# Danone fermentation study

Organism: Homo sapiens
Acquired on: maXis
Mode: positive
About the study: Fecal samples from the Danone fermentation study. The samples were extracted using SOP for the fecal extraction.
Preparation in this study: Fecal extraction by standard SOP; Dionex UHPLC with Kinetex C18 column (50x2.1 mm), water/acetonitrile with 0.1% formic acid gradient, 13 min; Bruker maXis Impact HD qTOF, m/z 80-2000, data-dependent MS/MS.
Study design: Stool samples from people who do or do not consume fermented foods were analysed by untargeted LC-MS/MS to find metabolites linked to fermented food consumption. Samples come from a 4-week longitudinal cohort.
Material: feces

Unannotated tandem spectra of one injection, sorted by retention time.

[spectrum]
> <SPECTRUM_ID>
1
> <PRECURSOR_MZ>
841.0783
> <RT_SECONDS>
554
n	m/z	relative abundance (%)
1	87.0429	45
2	117.0900	11
3	145.0848	15
4	175.1339	20
5	203.1276	14
6	337.1110	8
7	820.5555	16
8	821.0606	25
9	821.5569	15
10	822.0641	9
11	837.5734	8
12	838.5981	25
13	839.0971	23
14	841.0856	100

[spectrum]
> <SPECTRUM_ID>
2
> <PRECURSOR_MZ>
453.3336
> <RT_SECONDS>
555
n	m/z	relative abundance (%)
1	85.0656	4
2	121.1034	5
3	123.1145	4
4	141.1703	5
5	162.1294	5
6	187.0366	55
7	188.0395	7
8	189.0806	5
9	280.3156	6
10	311.2323	4
11	350.2527	4
12	408.3971	5
13	451.2492	4
14	453.3321	100

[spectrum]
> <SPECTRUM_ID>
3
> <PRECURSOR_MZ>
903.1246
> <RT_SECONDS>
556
n	m/z	relative abundance (%)
1	117.0893	7
2	175.1201	3
3	175.1330	3
4	619.4091	3
5	874.6031	3
6	899.6291	12
7	899.9677	4
8	900.1454	14
9	900.2995	4
10	900.6197	14
11	900.6522	16
12	901.1442	8
13	901.6143	14
14	903.1257	100

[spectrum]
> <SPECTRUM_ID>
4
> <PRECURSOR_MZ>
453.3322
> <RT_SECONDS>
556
n	m/z	relative abundance (%)
1	101.0984	7
2	125.1311	8
3	141.0898	7
4	173.1361	7
5	187.0356	99
6	188.0445	9
7	189.0391	10
8	190.8998	6
9	205.0331	7
10	401.2262	6
11	407.2599	8
12	451.2746	8
13	451.3883	12
14	453.3358	100

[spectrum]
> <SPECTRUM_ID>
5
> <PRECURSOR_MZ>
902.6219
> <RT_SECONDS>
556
n	m/z	relative abundance (%)
1	81.0315	4
2	87.0422	5
3	117.0885	4
4	175.1324	6
5	233.1742	4
6	447.2932	3
7	563.3748	3
8	621.4147	5
9	899.5991	5
10	899.6784	10
11	899.9695	5
12	900.1389	15
13	900.6506	21
14	902.6284	100

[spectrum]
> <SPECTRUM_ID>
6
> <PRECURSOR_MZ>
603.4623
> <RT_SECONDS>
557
n	m/z	relative abundance (%)
1	115.0762	2
2	117.0922	3
3	186.1233	6
4	215.1447	4
5	273.1881	2
6	317.1739	5
7	319.1880	100
8	320.1931	19
9	321.1961	5
10	429.2885	3
11	600.4431	2
12	601.4474	16
13	601.5247	6
14	603.4611	85

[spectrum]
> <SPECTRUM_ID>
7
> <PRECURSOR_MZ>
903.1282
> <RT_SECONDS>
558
n	m/z	relative abundance (%)
1	117.0901	4
2	175.1298	3
3	186.1252	2
4	215.1480	2
5	244.1695	3
6	621.4245	2
7	737.5050	2
8	899.6389	5
9	899.9507	2
10	900.1478	25
11	900.6478	25
12	901.1525	15
13	901.6237	17
14	903.1274	100

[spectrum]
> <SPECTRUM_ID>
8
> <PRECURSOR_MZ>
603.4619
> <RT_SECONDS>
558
n	m/z	relative abundance (%)
1	117.0936	5
2	186.1243	4
3	215.1457	6
4	267.1780	4
5	273.1886	4
6	317.1680	6
7	319.1878	100
8	320.1919	19
9	389.2534	5
10	467.2963	4
11	600.4418	4
12	601.4427	15
13	601.5207	8
14	603.4607	99

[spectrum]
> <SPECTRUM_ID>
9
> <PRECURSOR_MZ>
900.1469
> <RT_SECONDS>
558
n	m/z	relative abundance (%)
1	99.0796	10
2	115.0759	11
3	117.0923	22
4	175.1343	16
5	186.1239	12
6	389.2544	20
7	447.2893	15
8	505.3387	13
9	679.4540	11
10	737.5013	15
11	795.5329	12
12	897.6641	18
13	898.1686	12
14	900.1470	100

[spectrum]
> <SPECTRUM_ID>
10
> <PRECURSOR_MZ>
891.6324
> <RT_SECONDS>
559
n	m/z	relative abundance (%)
1	99.0797	28
2	117.0906	100
3	175.1341	78
4	186.1261	27
5	215.1446	45
6	233.1766	41
7	244.1661	61
8	273.1891	47
9	291.2182	30
10	302.2087	36
11	331.2245	23
12	621.4142	27
13	888.1024	28
14	889.6596	60

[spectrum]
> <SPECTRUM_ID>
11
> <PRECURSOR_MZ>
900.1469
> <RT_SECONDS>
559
n	m/z	relative abundance (%)
1	117.0877	37
2	157.1207	13
3	175.1305	18
4	233.1737	15
5	244.1682	13
6	505.3350	24
7	563.3752	19
8	621.4138	26
9	679.4598	20
10	737.4996	32
11	795.5424	14
12	897.6640	21
13	898.1752	17
14	900.1504	100

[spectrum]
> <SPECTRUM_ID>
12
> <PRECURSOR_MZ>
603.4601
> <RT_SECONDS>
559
n	m/z	relative abundance (%)
1	81.0313	6
2	175.1293	7
3	186.1237	7
4	244.1741	8
5	247.8322	6
6	317.1731	7
7	319.1892	100
8	320.1904	19
9	389.2495	8
10	447.2913	8
11	505.3369	5
12	601.4468	16
13	601.5287	10
14	603.4600	77

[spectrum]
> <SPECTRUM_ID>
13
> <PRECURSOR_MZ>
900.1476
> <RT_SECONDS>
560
n	m/z	relative abundance (%)
1	117.0900	25
2	175.1347	25
3	331.2048	9
4	389.2525	23
5	447.2959	16
6	505.3322	24
7	563.3761	20
8	621.4168	24
9	679.4600	22
10	737.5037	20
11	795.5469	15
12	897.6661	15
13	898.1790	12
14	900.1487	100

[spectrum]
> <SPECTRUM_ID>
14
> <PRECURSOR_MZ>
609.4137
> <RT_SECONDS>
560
n	m/z	relative abundance (%)
1	115.0766	8
2	117.0901	8
3	157.1025	6
4	175.1314	5
5	186.1242	5
6	267.1793	5
7	294.2457	4
8	363.9113	4
9	389.2485	5
10	409.7742	4
11	447.2931	4
12	496.3212	4
13	607.4926	6
14	609.4139	100

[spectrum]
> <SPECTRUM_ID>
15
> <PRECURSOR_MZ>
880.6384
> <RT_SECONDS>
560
n	m/z	relative abundance (%)
1	99.0799	25
2	101.0962	41
3	108.0869	41
4	115.0752	20
5	117.0904	100
6	157.1221	29
7	166.1280	22
8	175.1317	71
9	204.1519	22
10	227.1999	28
11	233.1757	60
12	262.1954	24
13	291.2159	30
14	291.7183	22

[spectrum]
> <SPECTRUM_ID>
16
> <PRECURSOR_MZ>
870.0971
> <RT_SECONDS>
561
n	m/z	relative abundance (%)
1	87.0443	69
2	157.1208	7
3	175.1379	6
4	203.1288	13
5	227.2028	8
6	233.1768	8
7	261.1723	9
8	341.1955	7
9	849.5742	29
10	850.0760	20
11	866.6002	7
12	867.6245	14
13	868.1265	25
14	870.1037	100

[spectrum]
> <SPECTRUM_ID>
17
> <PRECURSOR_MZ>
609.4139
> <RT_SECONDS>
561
n	m/z	relative abundance (%)
1	81.0304	4
2	99.0801	7
3	117.0887	5
4	175.1314	4
5	186.1258	6
6	215.1494	5
7	247.8310	8
8	313.1985	4
9	389.2479	4
10	447.2873	4
11	505.3287	4
12	563.3766	5
13	606.4805	4
14	609.4138	100

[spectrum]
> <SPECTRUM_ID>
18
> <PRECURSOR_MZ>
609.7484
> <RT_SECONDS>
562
n	m/z	relative abundance (%)
1	81.0298	4
2	99.0797	4
3	115.0774	5
4	157.1050	3
5	186.1249	5
6	215.1472	6
7	244.1683	4
8	247.8324	4
9	389.2527	4
10	438.2897	5
11	447.2924	6
12	467.3114	4
13	563.3800	4
14	609.7487	100

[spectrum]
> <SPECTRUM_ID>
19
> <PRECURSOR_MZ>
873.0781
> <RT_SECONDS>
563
n	m/z	relative abundance (%)
1	81.0323	3
2	87.0443	16
3	117.0909	4
4	203.1283	6
5	255.1551	2
6	417.2473	4
7	820.5614	4
8	849.5737	13
9	850.0754	13
10	850.5775	5
11	870.1007	33
12	870.5962	26
13	871.1028	13
14	873.0798	100

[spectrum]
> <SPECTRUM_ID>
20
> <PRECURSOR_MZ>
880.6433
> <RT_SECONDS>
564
n	m/z	relative abundance (%)
1	87.0426	42
2	99.0802	41
3	101.0953	23
4	108.0863	25
5	115.0749	64
6	117.0915	94
7	157.1206	21
8	175.1334	93
9	195.1470	20
10	204.1541	26
11	233.1755	100
12	262.1976	34
13	291.2169	63
14	349.2601	27

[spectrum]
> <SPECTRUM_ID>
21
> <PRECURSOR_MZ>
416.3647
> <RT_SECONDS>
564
n	m/z	relative abundance (%)
1	124.0886	2
2	150.0668	8
3	151.0754	36
4	152.0816	4
5	153.0865	2
6	164.0813	3
7	165.0845	1
8	177.0894	5
9	191.1095	8
10	205.1204	3
11	219.1398	2
12	317.2594	1
13	413.7120	2
14	416.3658	100

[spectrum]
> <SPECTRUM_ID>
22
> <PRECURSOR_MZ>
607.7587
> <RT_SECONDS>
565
n	m/z	relative abundance (%)
1	117.0900	72
2	186.1215	64
3	233.1763	69
4	244.1638	56
5	247.8387	72
6	267.1752	66
7	273.1869	62
8	282.2796	56
9	305.8730	53
10	389.2537	63
11	447.2971	62
12	563.3749	67
13	605.4225	100
14	605.4777	67

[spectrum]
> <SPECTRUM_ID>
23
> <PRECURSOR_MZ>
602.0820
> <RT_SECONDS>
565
n	m/z	relative abundance (%)
1	99.0786	45
2	117.0896	86
3	175.1308	66
4	186.1239	57
5	247.8303	43
6	267.1808	52
7	273.1898	60
8	317.1737	62
9	389.2466	46
10	438.2933	40
11	447.2997	100
12	467.3067	38
13	505.3412	65
14	563.3723	48

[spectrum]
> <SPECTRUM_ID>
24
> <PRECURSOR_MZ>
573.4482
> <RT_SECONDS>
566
n	m/z	relative abundance (%)
1	83.0831	6
2	111.0792	7
3	224.9393	4
4	261.1439	30
5	275.1654	8
6	277.1774	4
7	289.1729	15
8	290.1815	5
9	317.2003	5
10	412.3713	8
11	458.2936	5
12	571.4306	10
13	571.4694	5
14	573.4465	100

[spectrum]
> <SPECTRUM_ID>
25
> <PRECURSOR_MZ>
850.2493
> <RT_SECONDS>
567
n	m/z	relative abundance (%)
1	87.0441	17
2	223.0644	26
3	225.0422	16
4	285.0106	20
5	299.0634	35
6	355.0715	55
7	359.0287	22
8	371.1024	48
9	372.0993	27
10	445.1206	16
11	807.9994	100
12	809.0104	18
13	846.6192	22
14	847.6218	19

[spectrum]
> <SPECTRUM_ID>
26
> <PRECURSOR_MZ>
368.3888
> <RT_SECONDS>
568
n	m/z	relative abundance (%)
1	84.0792	1
2	88.0753	2
3	172.1738	1
4	219.0849	1
5	227.2094	1
6	256.2735	1
7	257.1218	1
8	313.1922	1
9	333.1564	1
10	337.2667	1
11	366.1399	29
12	366.3492	1
13	366.4180	1
14	368.3887	100

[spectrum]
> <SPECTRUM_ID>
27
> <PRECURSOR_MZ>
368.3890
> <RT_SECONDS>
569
n	m/z	relative abundance (%)
1	83.0859	1
2	88.0743	1
3	111.0639	1
4	189.1217	1
5	200.1982	1
6	244.1022	1
7	271.1272	1
8	293.1567	1
9	366.1370	15
10	366.1944	1
11	368.3897	100

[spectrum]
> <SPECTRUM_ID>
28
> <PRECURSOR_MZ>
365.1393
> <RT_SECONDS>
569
n	m/z	relative abundance (%)
1	87.0474	1
2	101.0703	1
3	130.1235	1
4	149.0079	1
5	149.0296	1
6	167.0392	1
7	223.1502	1
8	238.2649	1
9	243.0975	2
10	244.1177	1
11	245.2329	1
12	255.1084	1
13	327.0297	1
14	365.1355	100

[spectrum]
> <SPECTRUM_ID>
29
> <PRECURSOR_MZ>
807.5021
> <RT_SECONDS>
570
n	m/z	relative abundance (%)
1	87.0445	4
2	157.1197	3
3	337.1030	26
4	338.1014	5
5	381.2590	13
6	493.3861	100
7	494.3886	25
8	495.3940	6
9	803.5947	5
10	804.0679	4
11	804.5968	4
12	805.0844	4
13	805.5219	5
14	805.5953	3

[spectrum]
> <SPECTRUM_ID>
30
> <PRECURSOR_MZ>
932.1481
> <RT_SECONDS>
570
n	m/z	relative abundance (%)
1	117.0910	4
2	233.1758	3
3	389.2452	3
4	447.2960	4
5	505.3331	4
6	737.5017	3
7	911.6168	3
8	928.1748	4
9	928.6683	5
10	929.1687	14
11	929.6660	20
12	930.1727	12
13	930.6371	19
14	932.1475	100

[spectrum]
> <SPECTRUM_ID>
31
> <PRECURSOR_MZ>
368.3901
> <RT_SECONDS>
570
n	m/z	relative abundance (%)
1	83.0874	2
2	97.0997	1
3	116.1082	3
4	132.9897	2
5	144.1344	1
6	156.1353	1
7	161.0471	2
8	163.1445	1
9	233.1724	2
10	271.2836	2
11	284.8446	2
12	366.1068	5
13	366.1404	21
14	368.3885	100

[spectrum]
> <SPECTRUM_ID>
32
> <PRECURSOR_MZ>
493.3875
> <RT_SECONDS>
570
n	m/z	relative abundance (%)
1	99.0799	1
2	172.0880	1
3	175.1123	1
4	187.8584	1
5	195.8318	1
6	269.1375	3
7	381.2608	12
8	382.2629	3
9	383.2586	1
10	476.2871	1
11	490.8702	1
12	491.3298	1
13	491.3634	1
14	493.3876	100

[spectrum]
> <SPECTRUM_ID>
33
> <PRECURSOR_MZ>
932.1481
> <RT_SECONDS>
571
n	m/z	relative abundance (%)
1	87.0434	2
2	117.0902	3
3	447.2930	2
4	505.3329	3
5	621.4169	3
6	679.4531	3
7	737.5076	3
8	928.6581	7
9	929.0921	2
10	929.1646	18
11	929.6722	19
12	930.1710	10
13	930.6404	18
14	932.1482	100

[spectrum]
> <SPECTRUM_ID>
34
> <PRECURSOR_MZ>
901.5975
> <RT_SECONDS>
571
n	m/z	relative abundance (%)
1	87.0445	15
2	117.0895	5
3	175.1322	3
4	203.1273	6
5	417.2495	3
6	447.2975	3
7	878.5952	10
8	879.0988	7
9	879.6006	5
10	898.6536	3
11	899.1207	25
12	899.6262	40
13	899.9304	3
14	901.6005	100

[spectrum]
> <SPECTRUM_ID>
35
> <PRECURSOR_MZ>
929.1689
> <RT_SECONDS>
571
n	m/z	relative abundance (%)
1	99.0805	15
2	117.0884	26
3	175.1299	17
4	233.1724	18
5	389.2507	18
6	447.2891	18
7	563.3857	15
8	621.4202	17
9	677.4462	11
10	679.4604	25
11	737.5011	15
12	795.5477	17
13	926.6875	18
14	929.1595	100

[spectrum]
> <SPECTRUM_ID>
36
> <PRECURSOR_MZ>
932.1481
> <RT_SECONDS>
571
n	m/z	relative abundance (%)
1	117.0908	4
2	447.2965	2
3	563.3752	2
4	621.4196	3
5	679.4598	2
6	737.5037	2
7	795.5396	2
8	853.5896	2
9	928.6675	2
10	929.1681	21
11	929.6702	24
12	930.1709	13
13	930.6418	15
14	932.1492	100

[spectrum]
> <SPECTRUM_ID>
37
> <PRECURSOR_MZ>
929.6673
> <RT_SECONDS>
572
n	m/z	relative abundance (%)
1	117.0915	16
2	175.1318	11
3	447.2905	18
4	505.3330	10
5	563.3809	11
6	621.4170	17
7	679.4608	12
8	737.5031	10
9	795.5483	18
10	853.5804	11
11	926.6761	10
12	927.1904	15
13	927.6903	16
14	929.6701	100

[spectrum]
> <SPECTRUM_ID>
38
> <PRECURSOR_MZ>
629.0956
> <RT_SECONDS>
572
n	m/z	relative abundance (%)
1	81.0297	7
2	117.0892	7
3	215.1483	4
4	233.1729	6
5	267.1769	5
6	313.1967	6
7	317.1732	5
8	343.1894	6
9	345.2060	5
10	389.2564	6
11	625.4973	12
12	626.5165	8
13	627.4686	9
14	629.0958	100

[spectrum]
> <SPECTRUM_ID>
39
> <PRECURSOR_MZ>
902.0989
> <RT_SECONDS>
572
n	m/z	relative abundance (%)
1	81.0301	2
2	87.0434	14
3	175.1344	4
4	203.1274	3
5	878.6025	7
6	879.0938	10
7	879.5897	5
8	898.6608	3
9	899.1230	31
10	899.2738	3
11	899.6245	25
12	899.9550	3
13	900.1273	19
14	902.1010	100

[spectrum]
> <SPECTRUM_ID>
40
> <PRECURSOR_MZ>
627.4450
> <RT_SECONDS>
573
n	m/z	relative abundance (%)
1	81.0317	17
2	99.0816	14
3	117.0914	23
4	175.1310	14
5	186.1230	20
6	215.1622	20
7	273.1913	15
8	306.2039	14
9	317.1703	70
10	345.2198	14
11	438.2881	15
12	447.2902	24
13	505.3357	22
14	625.4995	100

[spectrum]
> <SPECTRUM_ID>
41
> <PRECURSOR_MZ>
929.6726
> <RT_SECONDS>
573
n	m/z	relative abundance (%)
1	117.0903	10
2	175.1326	9
3	447.2922	8
4	505.3355	10
5	563.3784	8
6	621.4133	10
7	679.4615	13
8	737.4984	10
9	738.5039	7
10	795.5392	7
11	853.5877	8
12	926.6909	12
13	928.1635	7
14	929.6687	100

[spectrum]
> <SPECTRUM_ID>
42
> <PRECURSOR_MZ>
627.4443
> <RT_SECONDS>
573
n	m/z	relative abundance (%)
1	81.0304	16
2	99.0788	21
3	117.0905	34
4	186.1214	20
5	247.8256	19
6	317.1730	98
7	345.2037	23
8	389.2506	16
9	447.2966	23
10	496.3317	16
11	505.3306	21
12	621.4171	23
13	622.4153	18
14	625.5010	100

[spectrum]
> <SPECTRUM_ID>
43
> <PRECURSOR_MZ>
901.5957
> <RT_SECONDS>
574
n	m/z	relative abundance (%)
1	87.0445	13
2	157.1219	2
3	203.1248	3
4	287.1875	2
5	631.4088	2
6	878.5989	5
7	879.0977	8
8	879.5962	4
9	880.1013	3
10	897.6434	2
11	898.6511	3
12	899.1208	26
13	899.6188	29
14	901.6013	100

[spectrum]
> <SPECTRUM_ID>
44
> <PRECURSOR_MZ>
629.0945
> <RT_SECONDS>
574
n	m/z	relative abundance (%)
1	117.0901	7
2	215.1464	4
3	233.1752	4
4	247.8315	6
5	267.1789	5
6	317.1717	27
7	389.2475	4
8	447.2912	6
9	505.3334	4
10	621.4166	4
11	625.5004	13
12	626.5056	6
13	627.4590	8
14	629.0952	100

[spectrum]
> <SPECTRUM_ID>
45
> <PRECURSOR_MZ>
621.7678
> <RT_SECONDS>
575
n	m/z	relative abundance (%)
1	81.0298	37
2	99.0810	34
3	117.0907	85
4	175.1350	47
5	215.1447	44
6	227.1994	57
7	267.1796	76
8	273.1860	42
9	389.2503	54
10	409.2681	39
11	438.2861	46
12	447.2914	49
13	563.3749	40
14	619.3649	100

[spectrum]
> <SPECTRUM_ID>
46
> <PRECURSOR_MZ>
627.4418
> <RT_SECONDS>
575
n	m/z	relative abundance (%)
1	81.0284	13
2	99.0820	13
3	117.0907	15
4	175.1346	16
5	186.1255	14
6	247.8333	10
7	267.1761	19
8	295.1887	15
9	317.1714	100
10	447.2971	19
11	505.3370	10
12	621.4232	12
13	625.3755	12
14	625.5010	68

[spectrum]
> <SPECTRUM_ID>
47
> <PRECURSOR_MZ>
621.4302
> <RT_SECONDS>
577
n	m/z	relative abundance (%)
1	81.0295	34
2	117.0923	60
3	175.1311	30
4	186.1244	31
5	215.1438	34
6	247.8300	56
7	273.1890	34
8	295.1909	37
9	389.2505	30
10	409.2661	49
11	438.2921	45
12	447.2950	38
13	619.3708	100
14	619.4432	33

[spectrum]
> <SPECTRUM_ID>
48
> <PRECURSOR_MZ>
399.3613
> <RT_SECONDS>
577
n	m/z	relative abundance (%)
1	81.0690	9
2	97.0622	11
3	109.0634	8
4	121.0950	7
5	133.1033	8
6	147.1078	8
7	163.1480	8
8	179.0135	11
9	299.1695	9
10	308.2485	8
11	381.3560	9
12	397.2943	14
13	397.3251	9
14	399.3644	100

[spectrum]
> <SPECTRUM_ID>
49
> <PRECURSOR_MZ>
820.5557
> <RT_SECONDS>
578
n	m/z	relative abundance (%)
1	99.0794	10
2	101.0709	7
3	157.1219	12
4	206.1346	7
5	764.5309	6
6	768.5262	6
7	797.5528	14
8	798.0452	18
9	816.5640	15
10	816.6150	9
11	817.6036	16
12	818.0840	40
13	818.5817	40
14	820.5552	100

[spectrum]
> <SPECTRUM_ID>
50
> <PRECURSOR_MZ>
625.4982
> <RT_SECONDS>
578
n	m/z	relative abundance (%)
1	99.0807	11
2	215.1469	10
3	247.8295	12
4	248.1668	14
5	267.1799	17
6	317.1733	14
7	380.2475	12
8	389.2511	18
9	438.2879	11
10	447.2960	17
11	505.3316	11
12	621.4159	14
13	622.4258	11
14	625.5004	100

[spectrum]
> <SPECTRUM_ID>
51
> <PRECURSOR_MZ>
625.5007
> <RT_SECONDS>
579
n	m/z	relative abundance (%)
1	81.0298	7
2	99.0801	8
3	117.0908	10
4	175.1310	7
5	247.8308	16
6	302.2055	7
7	305.8740	7
8	389.2504	7
9	409.2626	7
10	447.2935	10
11	563.3811	8
12	622.4235	6
13	623.4684	7
14	625.4985	100

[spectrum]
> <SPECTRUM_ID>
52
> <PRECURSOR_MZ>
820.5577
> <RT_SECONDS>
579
n	m/z	relative abundance (%)
1	81.0296	5
2	87.0445	5
3	101.0944	6
4	121.1023	5
5	157.1231	6
6	235.1627	7
7	764.5342	6
8	797.5424	7
9	798.0434	6
10	816.5564	5
11	817.5692	6
12	818.0736	25
13	818.5797	21
14	820.5524	100

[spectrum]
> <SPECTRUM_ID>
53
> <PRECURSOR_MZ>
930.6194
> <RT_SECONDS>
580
n	m/z	relative abundance (%)
1	87.0435	15
2	101.0950	6
3	175.1340	6
4	563.3755	9
5	621.4224	9
6	679.4572	9
7	737.5051	11
8	795.5461	8
9	908.1116	7
10	926.6893	7
11	927.1910	6
12	928.1398	26
13	928.6494	28
14	930.6223	100

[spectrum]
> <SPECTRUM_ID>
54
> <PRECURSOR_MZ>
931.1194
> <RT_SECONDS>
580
n	m/z	relative abundance (%)
1	87.0428	13
2	117.0904	4
3	563.3760	5
4	621.4214	6
5	679.4586	7
6	737.5042	6
7	795.5460	5
8	853.5928	4
9	908.1174	6
10	927.1939	5
11	928.1462	28
12	928.6467	32
13	929.1664	51
14	931.1232	100

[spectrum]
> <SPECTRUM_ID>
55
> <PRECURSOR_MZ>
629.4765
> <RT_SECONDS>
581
n	m/z	relative abundance (%)
1	117.0929	3
2	157.1201	3
3	175.1324	4
4	247.8327	3
5	248.1612	3
6	317.1721	67
7	318.1754	14
8	319.1841	4
9	345.2025	6
10	447.2923	3
11	505.3363	3
12	626.5143	10
13	627.4573	7
14	629.4761	100

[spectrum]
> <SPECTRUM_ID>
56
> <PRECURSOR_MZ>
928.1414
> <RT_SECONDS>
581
n	m/z	relative abundance (%)
1	81.0295	16
2	87.0432	58
3	447.2971	20
4	505.3383	15
5	621.4154	16
6	679.4553	13
7	737.4991	16
8	795.5387	13
9	907.6219	32
10	908.1194	38
11	908.6206	20
12	924.0275	16
13	926.1509	18
14	928.1416	100

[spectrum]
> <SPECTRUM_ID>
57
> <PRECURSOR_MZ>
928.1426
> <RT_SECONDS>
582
n	m/z	relative abundance (%)
1	87.0426	27
2	117.0899	7
3	233.1732	5
4	563.3740	6
5	679.4597	6
6	737.5029	8
7	907.6161	19
8	908.1183	15
9	908.6216	6
10	909.1247	5
11	924.0117	12
12	925.6625	18
13	926.1705	20
14	928.1456	100

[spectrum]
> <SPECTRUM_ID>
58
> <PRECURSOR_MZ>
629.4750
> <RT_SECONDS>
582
n	m/z	relative abundance (%)
1	81.0317	7
2	175.1323	8
3	317.1715	83
4	318.1767	17
5	319.1904	10
6	343.2263	6
7	345.2000	9
8	621.4244	8
9	625.4927	5
10	626.4471	5
11	626.5079	43
12	627.4599	12
13	627.4988	12
14	629.4749	100

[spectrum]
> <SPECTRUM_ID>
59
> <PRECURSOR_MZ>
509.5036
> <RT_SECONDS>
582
n	m/z	relative abundance (%)
1	142.9392	30
2	226.2148	11
3	253.2616	15
4	254.2491	100
5	255.2508	15
6	256.2546	8
7	271.2755	20
8	272.2881	9
9	282.2791	70
10	283.2824	19
11	299.3016	17
12	310.3132	12
13	327.3429	7
14	509.5090	68

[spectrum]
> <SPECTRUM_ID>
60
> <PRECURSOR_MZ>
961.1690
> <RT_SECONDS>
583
n	m/z	relative abundance (%)
1	99.0792	3
2	117.0901	4
3	175.1354	3
4	505.3339	2
5	793.5359	2
6	795.5446	2
7	957.1944	4
8	957.6841	4
9	958.1212	2
10	958.1919	18
11	958.6963	20
12	959.1898	14
13	959.6658	26
14	961.1687	100

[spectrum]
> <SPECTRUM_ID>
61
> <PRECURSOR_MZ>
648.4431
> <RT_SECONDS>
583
n	m/z	relative abundance (%)
1	99.0791	5
2	117.0908	7
3	175.1309	4
4	186.1230	10
5	337.1033	32
6	338.1061	5
7	361.2344	13
8	409.2818	4
9	608.4172	15
10	645.5061	14
11	646.4247	6
12	646.4545	5
13	646.5095	8
14	648.4417	100

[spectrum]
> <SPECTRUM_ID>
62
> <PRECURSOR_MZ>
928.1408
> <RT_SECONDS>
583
n	m/z	relative abundance (%)
1	81.0284	14
2	87.0432	67
3	117.0905	16
4	145.0871	11
5	203.1297	11
6	233.1749	11
7	844.5947	10
8	907.6083	41
9	908.1158	42
10	909.1252	16
11	924.0209	33
12	925.6584	29
13	926.1592	15
14	928.1423	100

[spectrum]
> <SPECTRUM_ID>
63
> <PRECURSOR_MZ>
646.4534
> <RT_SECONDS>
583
n	m/z	relative abundance (%)
1	117.0905	74
2	175.1340	55
3	186.1226	39
4	247.8344	42
5	267.1783	43
6	305.8740	71
7	337.1024	62
8	361.2356	74
9	389.2460	39
10	447.2953	59
11	505.3360	51
12	608.4197	100
13	643.4437	56
14	643.4924	86

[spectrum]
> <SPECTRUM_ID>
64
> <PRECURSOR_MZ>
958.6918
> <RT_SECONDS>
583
n	m/z	relative abundance (%)
1	117.0908	26
2	175.1319	20
3	389.2484	11
4	445.2742	13
5	447.2899	12
6	487.3282	13
7	621.4116	11
8	679.4579	13
9	737.5131	13
10	795.5479	19
11	854.5837	12
12	955.6898	14
13	957.1851	14
14	958.6905	100

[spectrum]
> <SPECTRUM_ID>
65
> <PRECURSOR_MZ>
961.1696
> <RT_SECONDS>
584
n	m/z	relative abundance (%)
1	117.0898	3
2	175.1302	2
3	447.2926	3
4	563.3768	2
5	621.4176	3
6	679.4630	2
7	737.4990	3
8	738.4963	2
9	957.6743	3
10	958.1891	13
11	958.6927	16
12	959.1973	7
13	959.6612	17
14	961.1681	100

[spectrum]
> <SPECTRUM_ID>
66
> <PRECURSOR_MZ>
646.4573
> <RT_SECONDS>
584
n	m/z	relative abundance (%)
1	81.0300	54
2	101.0706	89
3	117.0913	50
4	175.1326	81
5	186.1240	53
6	267.1772	48
7	273.1863	57
8	302.2108	43
9	305.8732	43
10	337.1057	85
11	361.2371	70
12	563.3734	44
13	643.5001	61
14	646.4548	100

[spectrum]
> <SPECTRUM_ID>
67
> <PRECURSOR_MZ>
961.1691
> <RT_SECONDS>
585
n	m/z	relative abundance (%)
1	117.0901	2
2	563.3704	2
3	621.4210	3
4	679.4660	2
5	737.4962	3
6	795.5384	3
7	853.5870	2
8	912.6302	2
9	957.6661	2
10	958.1884	11
11	958.6901	12
12	959.1956	6
13	959.6553	13
14	961.1685	100

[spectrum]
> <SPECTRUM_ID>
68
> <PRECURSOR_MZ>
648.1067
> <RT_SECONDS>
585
n	m/z	relative abundance (%)
1	101.0700	6
2	117.0908	9
3	175.1331	4
4	186.1243	4
5	215.1496	4
6	244.1661	5
7	247.8283	5
8	267.1771	6
9	337.1048	13
10	361.2362	14
11	447.2899	5
12	645.5018	10
13	646.5072	6
14	648.1082	100

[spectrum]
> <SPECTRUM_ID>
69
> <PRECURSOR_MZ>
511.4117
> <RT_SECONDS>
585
n	m/z	relative abundance (%)
1	101.0695	2
2	142.9373	15
3	227.1392	15
4	228.1445	3
5	253.2703	2
6	254.2484	5
7	281.2948	2
8	282.2821	5
9	299.3068	3
10	508.5821	10
11	509.2539	2
12	509.5079	5
13	509.5830	7
14	511.4127	100

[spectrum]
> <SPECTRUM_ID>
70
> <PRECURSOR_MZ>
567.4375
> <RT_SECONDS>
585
n	m/z	relative abundance (%)
1	76.0387	3
2	281.3002	3
3	282.2777	23
4	283.1661	28
5	283.2816	4
6	284.1730	5
7	299.3035	3
8	310.3110	21
9	311.3145	7
10	326.2733	14
11	327.2708	3
12	327.3353	7
13	565.5663	24
14	567.4395	100

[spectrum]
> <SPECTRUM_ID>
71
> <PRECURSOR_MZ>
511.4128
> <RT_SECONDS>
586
n	m/z	relative abundance (%)
1	142.9375	12
2	226.2201	1
3	227.1403	11
4	228.1441	3
5	254.2458	2
6	282.2765	2
7	283.2823	1
8	299.3088	1
9	508.5178	1
10	508.5793	7
11	509.2584	1
12	509.4991	3
13	509.5848	4
14	511.4123	100

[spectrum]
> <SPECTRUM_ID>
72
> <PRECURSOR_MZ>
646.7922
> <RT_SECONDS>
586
n	m/z	relative abundance (%)
1	117.0909	62
2	175.1315	28
3	186.1236	26
4	247.8298	32
5	248.1640	20
6	267.1756	21
7	273.1878	25
8	325.2229	21
9	337.1049	27
10	361.2338	100
11	447.2944	33
12	505.3358	22
13	563.3800	20
14	646.7924	20

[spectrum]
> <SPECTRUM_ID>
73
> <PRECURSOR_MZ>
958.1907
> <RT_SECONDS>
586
n	m/z	relative abundance (%)
1	117.0902	11
2	175.1330	10
3	331.2268	11
4	447.2890	15
5	505.3321	12
6	563.3735	15
7	621.4177	29
8	679.4587	24
9	737.5040	13
10	795.5440	15
11	853.5842	13
12	911.6274	9
13	956.2211	12
14	958.1890	100

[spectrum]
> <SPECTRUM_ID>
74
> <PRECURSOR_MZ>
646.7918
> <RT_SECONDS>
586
n	m/z	relative abundance (%)
1	117.0908	88
2	175.1353	45
3	186.1251	80
4	244.1675	55
5	247.8291	74
6	267.1762	54
7	337.1056	64
8	361.2356	100
9	438.2868	47
10	447.2940	45
11	505.3335	56
12	643.4943	60
13	644.4939	48
14	646.7932	50

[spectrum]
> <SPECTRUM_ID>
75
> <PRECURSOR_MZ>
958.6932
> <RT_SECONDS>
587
n	m/z	relative abundance (%)
1	117.0903	8
2	233.1749	8
3	447.2921	8
4	505.3336	10
5	563.3739	11
6	621.4225	10
7	679.4595	12
8	737.4996	13
9	795.5444	11
10	853.5908	8
11	955.7017	10
12	956.2070	9
13	956.7198	7
14	958.6904	100

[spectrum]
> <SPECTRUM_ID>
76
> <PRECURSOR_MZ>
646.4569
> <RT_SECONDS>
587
n	m/z	relative abundance (%)
1	81.0294	53
2	117.0904	100
3	175.1339	83
4	267.1750	85
5	286.8582	58
6	305.8723	73
7	337.1001	69
8	359.2215	97
9	361.2374	59
10	389.2492	70
11	447.2907	76
12	505.3328	58
13	643.4856	98
14	646.4570	52

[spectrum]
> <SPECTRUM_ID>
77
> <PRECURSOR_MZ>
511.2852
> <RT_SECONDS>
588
n	m/z	relative abundance (%)
1	85.1000	6
2	133.0877	6
3	142.9376	100
4	144.9323	8
5	227.1404	13
6	253.2574	6
7	282.2812	10
8	283.2831	6
9	489.7919	6
10	508.5771	62
11	509.2550	6
12	509.5037	15
13	509.5862	38
14	511.2823	20

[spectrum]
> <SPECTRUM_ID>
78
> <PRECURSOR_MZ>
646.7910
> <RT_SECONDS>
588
n	m/z	relative abundance (%)
1	87.0437	59
2	117.0893	68
3	157.1239	60
4	175.1361	84
5	244.1671	60
6	247.8316	99
7	337.1066	59
8	380.2496	59
9	389.2518	76
10	447.2946	60
11	467.3084	63
12	505.3335	75
13	563.3771	80
14	621.4155	100

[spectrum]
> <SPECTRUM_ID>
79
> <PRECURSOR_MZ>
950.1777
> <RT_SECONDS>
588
n	m/z	relative abundance (%)
1	99.0785	40
2	117.0903	100
3	175.1322	66
4	215.1456	33
5	244.1660	44
6	273.1887	32
7	302.2069	38
8	563.3778	32
9	621.4178	51
10	679.4624	40
11	737.5018	38
12	795.5509	40
13	946.1411	55
14	946.6481	42

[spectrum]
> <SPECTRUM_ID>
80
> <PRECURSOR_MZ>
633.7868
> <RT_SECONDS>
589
n	m/z	relative abundance (%)
1	99.0782	8
2	108.0835	8
3	117.0904	14
4	157.1223	7
5	166.1274	18
6	175.1321	24
7	186.1243	7
8	233.1745	8
9	307.1839	7
10	319.1895	100
11	320.1908	20
12	389.2494	8
13	631.3967	8
14	631.4923	85

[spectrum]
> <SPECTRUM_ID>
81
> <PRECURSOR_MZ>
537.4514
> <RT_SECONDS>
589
n	m/z	relative abundance (%)
1	121.1020	4
2	252.2747	3
3	264.2661	5
4	281.2975	6
5	282.2799	31
6	283.2927	7
7	284.2899	3
8	284.3323	4
9	299.3040	7
10	519.5010	3
11	520.4966	3
12	521.5110	3
13	535.4191	3
14	537.4490	100

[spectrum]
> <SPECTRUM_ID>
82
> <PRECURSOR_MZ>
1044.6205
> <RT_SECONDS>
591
n	m/z	relative abundance (%)
1	959.6469	11
2	960.1525	15
3	960.4956	4
4	960.6658	100
5	961.1711	96
6	961.3643	3
7	961.6663	62
8	962.1703	30
9	962.6663	5
10	963.1691	4
11	1040.1805	4
12	1040.6462	3
13	1040.6885	3
14	1041.1744	3

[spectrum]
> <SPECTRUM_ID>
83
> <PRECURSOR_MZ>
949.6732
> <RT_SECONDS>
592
n	m/z	relative abundance (%)
1	87.0425	79
2	101.0951	39
3	117.0903	100
4	175.1328	50
5	233.1746	56
6	273.1888	53
7	302.2108	36
8	331.2285	44
9	389.2504	39
10	447.3006	36
11	505.3343	45
12	621.4197	34
13	737.5045	58
14	795.5475	35

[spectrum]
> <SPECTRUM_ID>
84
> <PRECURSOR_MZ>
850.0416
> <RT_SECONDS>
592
n	m/z	relative abundance (%)
1	233.1791	9
2	426.9727	9
3	655.9786	8
4	675.9743	11
5	805.5267	13
6	808.0029	100
7	808.9998	24
8	826.5878	8
9	827.0724	10
10	835.3542	8
11	845.5776	13
12	846.0535	8
13	847.0915	12
14	847.5829	22

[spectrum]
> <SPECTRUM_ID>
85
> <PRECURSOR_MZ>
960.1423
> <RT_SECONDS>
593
n	m/z	relative abundance (%)
1	87.0440	8
2	505.3317	7
3	563.3752	7
4	621.4178	8
5	679.4584	11
6	737.5018	10
7	795.5417	7
8	853.5995	6
9	936.6440	9
10	937.1455	9
11	957.1633	21
12	957.6688	22
13	958.1845	51
14	960.1454	100

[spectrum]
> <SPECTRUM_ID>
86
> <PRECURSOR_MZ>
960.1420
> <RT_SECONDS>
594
n	m/z	relative abundance (%)
1	87.0427	7
2	447.3006	5
3	563.3786	5
4	621.4268	5
5	679.4586	9
6	795.5386	6
7	936.6314	5
8	937.1333	7
9	937.6419	5
10	955.7026	4
11	957.1577	28
12	957.6632	28
13	958.1839	44
14	960.1431	100

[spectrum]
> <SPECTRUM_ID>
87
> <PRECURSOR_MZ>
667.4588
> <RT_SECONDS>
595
n	m/z	relative abundance (%)
1	87.0420	8
2	99.0790	14
3	115.0758	9
4	117.0916	7
5	215.1446	9
6	233.1759	10
7	325.1920	8
8	387.2467	9
9	621.4354	8
10	664.4632	12
11	665.5267	9
12	665.6371	8
13	665.8026	9
14	667.4564	100

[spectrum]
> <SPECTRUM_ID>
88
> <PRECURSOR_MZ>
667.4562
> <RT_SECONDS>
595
n	m/z	relative abundance (%)
1	117.0882	6
2	175.1342	7
3	186.1300	5
4	227.1429	5
5	273.1863	7
6	365.1331	5
7	387.2519	7
8	511.4105	5
9	664.4387	6
10	664.4691	6
11	665.5311	5
12	665.6534	5
13	665.8009	10
14	667.4564	100

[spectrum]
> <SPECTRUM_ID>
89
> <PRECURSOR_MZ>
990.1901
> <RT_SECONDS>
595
n	m/z	relative abundance (%)
1	679.4745	4
2	853.5820	2
3	960.1285	3
4	960.6538	2
5	969.7051	3
6	986.1995	7
7	986.6329	3
8	986.7222	5
9	987.2059	13
10	987.7079	15
11	988.2048	6
12	988.5901	4
13	988.6780	27
14	990.1863	100

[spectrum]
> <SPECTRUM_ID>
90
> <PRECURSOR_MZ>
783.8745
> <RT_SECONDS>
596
n	m/z	relative abundance (%)
1	87.0456	19
2	117.0891	12
3	175.1305	10
4	302.2059	13
5	496.3389	10
6	503.3073	11
7	679.4609	17
8	780.5912	16
9	781.1998	17
10	781.5288	17
11	781.5918	23
12	781.8926	23
13	782.2265	32
14	783.8699	100

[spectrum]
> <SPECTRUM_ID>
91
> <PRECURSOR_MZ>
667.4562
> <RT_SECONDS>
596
n	m/z	relative abundance (%)
1	81.0316	4
2	117.0908	7
3	175.1327	4
4	186.1243	9
5	215.1408	6
6	233.1786	5
7	244.1641	4
8	267.1786	8
9	302.2072	4
10	325.2238	5
11	387.2476	9
12	665.5239	7
13	665.7980	5
14	667.4586	100
